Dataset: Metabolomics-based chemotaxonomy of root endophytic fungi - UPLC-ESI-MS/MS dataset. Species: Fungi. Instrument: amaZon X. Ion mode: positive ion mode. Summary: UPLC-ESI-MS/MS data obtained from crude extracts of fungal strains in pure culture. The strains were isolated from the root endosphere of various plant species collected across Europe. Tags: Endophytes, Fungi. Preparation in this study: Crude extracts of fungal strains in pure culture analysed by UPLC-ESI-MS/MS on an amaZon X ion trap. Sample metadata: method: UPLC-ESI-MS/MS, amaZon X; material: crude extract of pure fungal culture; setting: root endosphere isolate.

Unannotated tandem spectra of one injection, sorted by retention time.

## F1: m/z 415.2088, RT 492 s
119.0532 100
294.9464 21
133.0321 16
276.9211 12
396.9764 11
126.9915 8
120.0723 8
278.9233 7
246.9620 4
117.0317 4
258.9340 4

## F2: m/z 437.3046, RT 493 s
302.9322 100
304.0121 21
341.0013 20
419.0326 12
242.8999 10
406.9604 9
408.0166 9
427.4608 9
401.9485 8
237.0708 7
261.1506 7
173.1207 7
373.1229 6
420.1465 6
401.0472 6
230.9282 5
376.8908 5
297.0558 5
316.9017 5
335.9594 5
241.1156 5
182.9901 5
409.2157 4
225.0142 4
324.1474 4
359.9920 4
416.8741 4
417.8088 4
210.9855 4
184.9039 4
311.9590 3
418.0666 3
221.8344 3
198.0534 3
384.9907 3
273.8344 3

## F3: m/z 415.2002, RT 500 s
119.0788 100
294.9613 22
395.0158 21
397.1128 18
396.0081 10
133.0138 9
276.9053 8
278.9309 8
382.9336 5
120.1198 4
258.9588 4
126.9790 4
397.9851 4
117.0551 4
244.9554 3
379.1900 3
367.0241 3

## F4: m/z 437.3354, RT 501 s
302.9673 100
419.1009 18
416.9833 13
408.1107 11
303.9251 11
173.0414 8
418.1155 7
407.0710 7
402.9813 6
400.9966 5
214.9832 5
405.9292 5
371.9691 5
419.9914 5
178.1157 4
211.0470 4
409.1751 4
337.0630 4
411.9410 4
375.1157 3
406.1541 3
368.0547 3
401.9906 3
381.9501 3

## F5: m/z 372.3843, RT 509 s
354.0082 100
344.0408 66
342.0529 21
201.0584 21
335.9866 20
183.9918 19
324.0012 17
182.0080 16
203.0498 15
310.0215 14
268.1113 13
352.1016 13
144.0169 11
229.0554 10
353.0359 9
169.9045 9
271.0699 8
247.9594 7
144.9779 7
327.9484 7
333.9476 7
351.8979 7
281.1491 6
354.9629 6
202.0078 5
141.9905 5
326.1220 5
131.0033 4
355.1264 4
158.9967 4
285.0850 4
187.8926 4
281.9999 4
187.0931 4
324.9937 4
125.9482 3

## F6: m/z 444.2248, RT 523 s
412.0279 100
425.0701 39
413.0211 28
426.1541 15
427.0780 12
424.1284 10
397.0845 7
399.1653 6
407.0541 5
359.0635 4
362.9656 3
381.1666 3
382.0427 3
301.0947 3
317.9948 3
231.0441 3
317.0214 3

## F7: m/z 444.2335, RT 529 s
412.0210 100
413.0246 19
425.1183 14
407.0762 10
424.1138 8
427.0618 6
409.1833 6
381.9701 5
425.9603 5
406.1010 4
391.0382 3

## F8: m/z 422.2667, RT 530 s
389.9925 100
203.0561 55
404.0150 40
174.0009 24
361.0208 24
390.9982 17
405.0592 11
204.0933 10
147.1063 6
249.0473 6
159.9493 5
403.0575 4
175.0070 4

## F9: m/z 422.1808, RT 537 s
386.0545 100
404.0594 91
390.0247 21
253.0476 15
405.0448 15
203.1338 11
175.0992 9
387.0864 7
134.0729 7
289.0394 7
215.0819 7
243.0304 6
225.0498 5
213.0481 4
403.1116 4
331.0779 4
271.0699 4
261.0925 3
233.0791 3
361.0460 3

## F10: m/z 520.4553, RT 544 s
183.9802 100
502.1846 80
503.1947 17
184.9693 6

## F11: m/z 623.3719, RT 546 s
551.1145 100
422.9973 93
569.1395 71
369.0058 62
477.0593 53
495.1472 49
570.1166 28
552.1227 23
603.1451 22
441.0060 16
424.0477 15
478.0743 9
351.0067 9
496.1115 9
369.9822 8
604.2767 7
404.9751 7
610.0531 7
605.2272 5
295.0742 5
532.1536 4
483.9883 4
571.1439 4
615.1082 4
456.0853 4
602.2686 4
441.9807 4
606.3398 4
604.0616 4
585.2719 4
586.2716 4
240.9724 4
507.2426 3
497.1260 3
530.9924 3
521.2370 3

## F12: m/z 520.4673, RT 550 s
183.9783 100
502.1759 80
503.1687 39
446.9353 11
500.1902 8
460.1010 7
485.0293 6
501.1898 6
372.1237 5
242.0106 5
486.1511 4
441.1096 4
488.9354 4
418.9542 3
422.0258 3
373.0253 3
